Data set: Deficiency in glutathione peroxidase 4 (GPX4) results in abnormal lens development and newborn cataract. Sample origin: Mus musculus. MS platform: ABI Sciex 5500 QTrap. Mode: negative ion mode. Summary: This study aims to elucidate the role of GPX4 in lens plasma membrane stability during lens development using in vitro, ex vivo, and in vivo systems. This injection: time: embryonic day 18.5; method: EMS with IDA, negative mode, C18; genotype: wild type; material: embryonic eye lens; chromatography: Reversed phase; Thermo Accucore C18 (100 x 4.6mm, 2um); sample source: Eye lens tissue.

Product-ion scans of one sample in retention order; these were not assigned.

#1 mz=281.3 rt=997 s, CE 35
220.4:100 260.3:62 240.3:55 196.4:35 180.4:21 176.3:20 221.4:18 212.2:17 241.2:15 281.2:15 261.3:14 148.2:12 236.3:12 174.4:11

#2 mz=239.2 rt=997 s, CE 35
194.4:100 154.3:82 195.0:40 198.4:30 196.4:27 218.4:19 210.4:18 190.5:14 106.4:13 134.3:13 174.2:9 136.3:8 126.4:7 178.6:7

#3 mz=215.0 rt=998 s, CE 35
154.3:100 156.4:87 155.3:51 194.3:50 136.2:17 157.4:10

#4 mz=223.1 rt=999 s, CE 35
182.4:100 202.5:51 154.4:29 158.3:24 138.4:23 162.2:22 194.4:21 178.6:18 174.5:17 116.4:15 155.2:13 160.8:6 110.4:6 159.1:6

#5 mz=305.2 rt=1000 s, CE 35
198.5:100 220.3:63 284.3:38 264.5:34 258.3:31 244.5:27 216.4:27 196.4:25 192.3:24 305.5:23 240.3:21 204.4:20 156.3:19 164.3:17

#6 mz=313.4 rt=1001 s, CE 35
313.5:100 297.2:20 116.3:14 232.9:13 250.5:9 209.1:8 285.5:8 272.4:7 273.2:7 273.7:7 292.2:5 174.3:4 208.4:4 267.5:4

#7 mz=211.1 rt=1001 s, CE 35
136.4:100 190.4:48 170.3:37 182.4:30 166.6:24 153.0:20 142.3:18 137.0:13 146.3:13 162.5:12 155.5:11 140.3:10 104.5:9 116.3:7

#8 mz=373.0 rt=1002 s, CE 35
352.4:100 332.4:96 248.3:65 312.4:39 304.4:32 228.5:26 268.3:22 324.6:16 266.6:14 292.3:14 354.3:14 216.4:11 196.6:10 264.3:10

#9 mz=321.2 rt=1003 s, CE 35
300.4:100 260.4:80 280.3:56 216.4:54 232.2:27 236.4:26 240.4:22 274.6:21 252.4:19 254.3:16 256.4:15 196.5:11 212.4:11 166.3:10

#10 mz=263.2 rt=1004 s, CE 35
242.3:100 222.3:72 156.4:31 194.3:20 158.3:13 202.5:13 178.4:12 200.5:10 223.2:8 218.6:8 182.4:6 176.1:5 179.0:5 130.4:5

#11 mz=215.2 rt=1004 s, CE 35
156.4:100 154.3:67 155.3:37 215.5:33 194.3:27 136.4:18 153.8:5 198.2:2

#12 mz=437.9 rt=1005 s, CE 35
437.5:100 417.4:59 397.4:38 377.5:37 317.4:24 333.4:24 337.4:20 357.5:16 419.5:16 353.6:14 349.4:11 313.6:10 307.4:9 329.5:9

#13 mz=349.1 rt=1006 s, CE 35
328.3:100 308.4:59 288.4:27 260.5:18 224.4:13 180.5:13 244.2:12 268.5:12 236.8:10 320.5:9 248.6:8 168.8:8 194.3:8 226.3:7

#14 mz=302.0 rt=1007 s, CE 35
241.5:100 257.0:40 197.3:38 199.5:33 157.2:27 261.2:21 221.3:18 128.6:16 200.9:16 215.2:16 281.2:16 237.5:12 253.3:11 146.3:10

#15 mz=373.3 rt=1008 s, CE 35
312.5:100 352.4:99 248.4:93 332.4:90 228.4:68 268.5:32 326.7:27 284.5:25 292.3:22 264.5:21 288.3:18 328.5:18 242.6:16 306.4:16

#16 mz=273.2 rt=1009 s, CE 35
232.2:100 212.5:57 228.2:40 208.4:32 252.4:31 168.4:28 164.3:25 142.2:22 192.4:20 244.6:13 184.4:10 170.5:9 273.6:9 160.4:7

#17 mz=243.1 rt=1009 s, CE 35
222.3:100 116.3:48 202.3:48 198.3:45 178.4:24 181.6:23 162.4:22 174.3:22 182.4:22 243.2:20 152.4:14 196.2:13 225.6:13 156.3:11

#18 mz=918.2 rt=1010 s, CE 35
637.4:100 918.1:45 751.8:39 728.9:36 897.6:36 334.5:30 486.7:30 898.1:30 671.8:27 858.4:27 388.5:24 481.4:24 580.3:24 595.5:24

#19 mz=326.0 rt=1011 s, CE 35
305.4:100 265.2:30 245.5:28 241.4:28 277.5:26 285.3:20 198.3:14 221.3:14 261.5:13 197.4:13 255.6:13 199.3:12 237.5:12 307.5:11

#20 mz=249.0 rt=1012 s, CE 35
228.4:100 249.3:63 208.4:58 220.4:24 154.4:21 164.5:21 116.4:18 162.7:18 112.1:15 180.8:10 188.0:3

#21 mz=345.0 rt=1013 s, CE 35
238.4:100 196.4:51 298.2:13 154.3:9 324.5:8 304.4:6 256.4:3 316.4:3 197.3:3 240.2:3 284.4:2 216.5:2 159.1:1 280.3:1

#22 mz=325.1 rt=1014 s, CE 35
304.3:100 284.3:29 264.1:25 216.4:24 220.4:20 192.4:14 176.2:13 244.3:12 256.2:12 236.7:11 296.5:9 218.4:8 126.4:6 234.3:6

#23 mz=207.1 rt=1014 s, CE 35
162.3:100 186.4:85 166.4:53 178.4:53 207.5:51 142.2:36 116.2:21 118.4:20 122.3:20 186.9:11 167.0:7 163.2:6 122.9:4

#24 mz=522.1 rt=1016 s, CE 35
461.4:100 441.4:68 481.5:63 501.5:62 421.4:57 419.4:37 341.6:36 401.4:31 381.4:29 349.5:26 317.5:26 375.3:26 357.5:25 335.4:25

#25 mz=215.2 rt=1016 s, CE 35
156.3:100 154.3:54 155.5:28 136.5:16 194.3:5 148.1:1

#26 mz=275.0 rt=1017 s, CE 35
232.2:100 234.4:41 254.5:27 142.3:27 140.4:23 238.4:18 246.5:17 186.3:16 214.2:16 230.6:14 210.5:11 178.4:11 170.2:10 275.4:9

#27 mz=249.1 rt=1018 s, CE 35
154.3:100 208.4:93 188.3:91 136.5:76 220.6:36 228.3:33

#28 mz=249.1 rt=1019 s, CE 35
228.4:100 220.3:18 124.5:15 208.3:15 161.1:5

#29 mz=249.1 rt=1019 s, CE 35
228.6:100 188.3:73 160.3:59 249.2:24 192.3:22 116.4:19

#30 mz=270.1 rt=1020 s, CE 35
249.4:100 209.5:72 181.7:62 241.4:51 225.3:42 229.5:37 201.2:33 182.5:30 177.4:22 133.3:20 152.3:20 147.0:19 185.2:17 208.5:17
